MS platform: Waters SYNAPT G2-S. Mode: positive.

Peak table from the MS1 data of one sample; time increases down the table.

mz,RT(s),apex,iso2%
136.932,79,2.4e3,-
151.062,79,2.4e3,-
253.116,79,1.1e3,-
406.096,79,6.5e2,-
274.164,79,6.0e2,-
137.060,82,2.1e3,-
108.045,82,2.0e3,-
185.042,82,2.0e3,-
143.082,82,2.0e3,-
185.092,82,1.3e3,-
176.068,82,8.6e2,-
143.002,82,6.1e2,-
197.079,82,3.6e2,-
261.097,87,1.3e3,-
257.031,87,3.5e2,-
359.036,91,2.2e3,-
140.082,91,2.2e3,-
112.076,91,1.9e3,-
209.040,91,1.9e3,-
255.074,91,1.0e3,-
186.056,91,8.5e2,-
230.114,91,8.3e2,-
159.957,91,6.4e2,-
182.997,91,5.5e2,-
151.922,91,5.5e2,-
136.050,91,5.2e2,-
153.912,91,4.7e2,-
144.993,91,4.1e2,-
205.053,94,2.5e3,-
279.095,94,2.1e3,-
429.098,94,1.5e3,-
222.078,94,1.4e3,-
212.103,94,1.2e3,-
255.097,94,1.1e3,-
195.913,94,1.1e3,-
126.972,94,4.8e2,-
112.956,94,3.9e2,-
152.033,99,1.5e3,-
137.988,99,1.4e3,-
215.103,99,7.7e2,-
244.062,102,2.1e3,-
204.066,107,1.8e3,-
226.119,107,1.7e3,-
184.109,107,1.3e3,-
213.075,111,2.4e3,-
469.094,111,2.0e3,-
140.071,111,1.5e3,-
224.091,111,1.5e3,-
356.141,111,1.4e3,-
269.058,111,9.5e2,-
294.101,115,2.4e3,-
219.135,115,2.1e3,-
293.111,115,2.1e3,-
169.134,115,1.8e3,-
241.069,115,1.8e3,-
109.029,115,1.7e3,-
162.022,115,1.6e3,-
150.091,115,1.4e3,-
126.056,115,9.4e2,-
215.140,119,2.4e3,-
238.107,119,2.3e3,-
155.070,119,2.1e3,-
301.123,119,1.6e3,-
259.079,119,1.1e3,-
299.109,123,2.5e3,-
154.086,123,2.3e3,-
199.096,123,1.8e3,-
169.050,123,1.8e3,-
227.139,123,1.8e3,-
194.081,123,1.8e3,-
218.081,123,1.3e3,-
178.086,123,8.6e2,-
197.080,127,2.4e3,-
252.085,127,2.2e3,-
441.173,127,1.8e3,-
119.050,127,1.8e3,-
130.087,127,1.6e3,-
257.083,127,1.1e3,-
298.140,127,8.8e2,-
179.070,131,2.5e3,-
121.065,131,2.2e3,-
341.122,131,1.7e3,-
131.086,131,1.7e3,-
273.095,131,1.5e3,-
181.086,136,2.1e3,-
151.112,136,2.0e3,-
359.132,136,1.9e3,-
175.112,136,1.7e3,-
193.086,136,1.6e3,-
164.071,139,1.9e3,-
441.138,139,1.2e3,-
355.101,144,2.5e3,-
290.196,144,2.2e3,-
215.126,144,2.1e3,-
353.155,144,2.0e3,-
295.152,144,1.6e3,-
209.154,144,1.3e3,-
290.142,144,1.1e3,-
219.101,148,2.4e3,-
137.097,148,2.4e3,-
443.189,148,2.3e3,-
311.184,148,2.2e3,-
189.128,148,2.1e3,-
189.091,148,1.7e3,-
293.136,148,1.5e3,-
283.153,148,1.3e3,-
399.105,148,1.3e3,-
173.133,148,1.3e3,-
153.092,148,1.1e3,-
325.162,148,1.0e3,-
302.100,148,9.6e2,-
351.142,148,8.8e2,-
443.151,148,8.2e2,-
161.096,151,2.2e3,-
345.149,151,2.1e3,-
191.143,151,1.9e3,-
305.098,151,1.8e3,-
201.164,151,1.1e3,-
161.133,151,8.2e2,-
219.139,151,7.5e2,-
141.068,156,1.5e3,-
195.100,156,9.7e2,-
255.121,156,9.0e2,-
109.102,156,6.9e2,-
182.129,160,1.9e3,-
199.147,160,1.6e3,-
429.171,160,1.6e3,-
323.147,160,1.1e3,-
223.133,160,9.0e2,-
153.019,164,1.3e3,-
334.172,164,9.6e2,-
184.097,168,2.0e3,-
121.102,168,1.7e3,-
173.096,168,1.7e3,-
225.149,168,1.5e3,-
209.128,168,1.3e3,-
306.135,168,1.1e3,-
147.117,168,1.0e3,-
163.112,168,1.0e3,-
343.139,168,6.3e2,-
187.148,168,4.9e2,-
167.071,173,7.5e2,-
268.127,173,5.6e2,-
445.167,176,1.7e3,-
265.119,180,2.3e3,-
235.096,180,2.2e3,-
281.137,180,1.7e3,-
161.059,180,1.7e3,-
251.164,180,1.1e3,-
194.118,180,1.1e3,-
307.152,180,6.6e2,-
233.079,180,6.4e2,-
472.222,180,6.3e2,-
426.147,180,5.8e2,-
227.125,185,1.2e3,-
182.058,185,1.1e3,-
253.142,185,9.9e2,-
120.082,188,2.1e3,-
211.131,188,2.1e3,-
140.069,188,1.6e3,-
235.133,188,1.4e3,-
339.140,188,1.2e3,-
405.114,188,9.6e2,-
219.174,188,6.5e2,-
279.122,188,6.1e2,-
199.149,188,5.9e2,-
485.199,188,5.5e2,-
265.143,193,2.2e3,-
247.132,193,2.2e3,-
411.163,193,1.2e3,-
221.154,193,4.9e2,-
275.126,193,4.5e2,-
152.986,193,3.9e2,-
123.081,196,2.1e3,-
252.125,196,1.8e3,-
229.122,196,1.7e3,-
243.120,196,1.6e3,-
313.114,196,1.2e3,-
132.082,196,1.1e3,-
151.039,196,9.6e2,-
187.111,196,9.3e2,-
337.162,196,8.3e2,-
424.167,196,8.1e2,-
173.079,196,7.5e2,-
465.174,196,7.4e2,-
214.919,196,2.8e2,-
273.167,201,1.8e3,-
253.106,201,1.5e3,-
136.932,201,1.0e3,-
371.167,201,6.1e2,-
203.107,201,5.8e2,-
471.184,205,1.8e3,-
247.095,205,1.5e3,-
428.161,205,4.8e2,-
197.130,208,2.2e3,-
229.141,208,1.4e3,-
291.121,208,9.8e2,-
225.044,208,8.9e2,-
408.133,208,6.9e2,-
277.142,208,5.4e2,-
